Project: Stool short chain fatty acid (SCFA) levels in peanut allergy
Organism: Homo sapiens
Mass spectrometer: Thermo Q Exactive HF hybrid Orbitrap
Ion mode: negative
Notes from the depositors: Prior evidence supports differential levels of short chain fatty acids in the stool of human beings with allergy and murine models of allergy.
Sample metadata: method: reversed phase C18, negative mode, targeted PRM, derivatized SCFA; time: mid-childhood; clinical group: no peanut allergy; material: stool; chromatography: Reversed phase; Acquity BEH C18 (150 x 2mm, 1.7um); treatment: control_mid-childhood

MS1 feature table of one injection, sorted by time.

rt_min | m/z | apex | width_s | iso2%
10.83 | 168.8356 | 1.4e4 | 13 | -
10.83 | 403.2344 | 1.1e4 | 3 | -
10.83 | 258.9162 | 9.3e3 | 16 | -
10.83 | 187.1335 | 9.2e3 | 3 | -
10.83 | 443.0530 | 7.4e3 | 3 | -
10.84 | 351.1244 | 1.7e4 | 3 | -
10.84 | 305.1187 | 1.2e4 | 2 | -
10.84 | 446.9067 | 1.1e4 | 7 | -
10.84 | 457.0325 | 9.4e3 | 14 | -
10.84 | 197.0027 | 9.3e3 | 4 | -
10.84 | 164.0459 | 8.8e3 | 2 | -
10.84 | 461.0250 | 8.1e3 | 2 | -
10.84 | 356.2296 | 2.2e4 | 3 | -
10.84 | 372.9949 | 2.0e4 | 26 | -
10.84 | 315.0642 | 1.0e4 | 33 | -
10.84 | 236.9956 | 9.1e3 | 4 | -
10.84 | 229.9010 | 8.4e3 | 9 | -
10.85 | 324.1397 | 2.4e4 | 3 | -
10.85 | 278.1341 | 2.4e4 | 3 | -
10.85 | 333.1359 | 1.3e4 | 13 | -
10.85 | 329.2338 | 1.1e4 | 3 | -
10.85 | 393.0201 | 1.1e4 | 15 | -
10.85 | 437.0071 | 1.1e4 | 2 | -
10.85 | 265.9511 | 9.5e3 | 2 | -
10.85 | 254.9899 | 9.4e3 | 11 | -
10.85 | 424.0115 | 9.8e3 | 4 | -
10.85 | 407.0355 | 9.5e3 | 3 | -
10.85 | 248.9964 | 7.8e3 | 2 | -
10.86 | 178.9772 | 1.1e4 | 10 | -
10.86 | 290.9873 | 9.3e3 | 8 | -
10.86 | 245.0015 | 8.7e3 | 2 | -
10.86 | 193.9263 | 8.4e3 | 2 | -
10.87 | 299.0168 | 8.8e3 | 2 | -
10.87 | 327.0282 | 1.0e4 | 5 | -
10.87 | 198.9225 | 9.1e3 | 15 | -
10.87 | 235.0202 | 8.9e3 | 3 | -
10.88 | 329.0230 | 1.1e4 | 36 | -
10.88 | 311.8339 | 9.4e3 | 2 | -
10.88 | 237.0155 | 8.4e3 | 2 | -
10.88 | 191.1074 | 7.6e3 | 2 | -
10.88 | 172.8296 | 7.0e3 | 1 | -
10.88 | 321.1208 | 1.9e4 | 3 | -
10.88 | 394.9764 | 1.2e4 | 7 | -
10.88 | 212.9979 | 1.2e4 | 7 | -
10.88 | 245.0014 | 8.8e3 | 6 | -
10.88 | 399.0465 | 8.6e3 | 3 | -
10.89 | 275.1155 | 1.3e4 | 3 | -
10.89 | 459.0280 | 9.2e3 | 2 | -
10.89 | 173.0225 | 1.1e4 | 24 | -
10.89 | 262.9926 | 1.1e4 | 5 | -
10.90 | 310.9775 | 1.2e4 | 4 | -
10.90 | 164.9281 | 1.1e4 | 2 | -
10.90 | 186.9983 | 8.4e3 | 2 | -
10.91 | 403.2342 | 1.3e4 | 3 | -
10.91 | 324.0173 | 8.4e3 | 1 | -
10.91 | 442.8946 | 7.8e3 | 2 | -
10.91 | 296.8907 | 1.0e4 | 10 | -
10.91 | 193.9263 | 8.5e3 | 2 | -
10.91 | 344.9795 | 8.8e3 | 7 | -
10.92 | 235.0201 | 7.9e3 | 2 | -
10.92 | 314.9887 | 3.1e4 | 4 | -
10.93 | 297.0474 | 1.0e4 | 2 | -
10.93 | 282.9501 | 8.3e3 | 3 | -
10.93 | 286.9764 | 7.8e3 | 7 | -
10.93 | 465.0382 | 8.8e3 | 4 | -
10.93 | 437.0072 | 8.3e3 | 2 | -
10.93 | 279.9549 | 8.2e3 | 3 | -
10.93 | 216.9928 | 8.1e3 | 5 | -
10.94 | 361.0638 | 1.5e4 | 2 | -
10.94 | 456.9942 | 6.8e3 | 2 | -
10.94 | 269.0532 | 1.1e4 | 2 | -
10.94 | 381.0358 | 9.1e3 | 7 | -
10.94 | 264.9348 | 8.7e3 | 9 | -
10.95 | 152.9961 | 9.5e3 | 2 | -
10.95 | 228.9029 | 9.9e3 | 10 | -
10.95 | 368.8903 | 9.2e3 | 2 | -
10.95 | 236.9956 | 7.4e3 | 2 | -
10.95 | 197.0028 | 7.7e3 | 4 | -
10.96 | 224.9956 | 8.0e3 | 2 | -
10.96 | 237.9249 | 7.5e3 | 2 | -
10.96 | 424.0116 | 8.4e3 | 4 | -
10.96 | 187.0183 | 7.6e3 | 2 | -
10.97 | 359.2444 | 8.4e3 | 1 | -
10.97 | 279.0264 | 7.4e3 | 2 | -
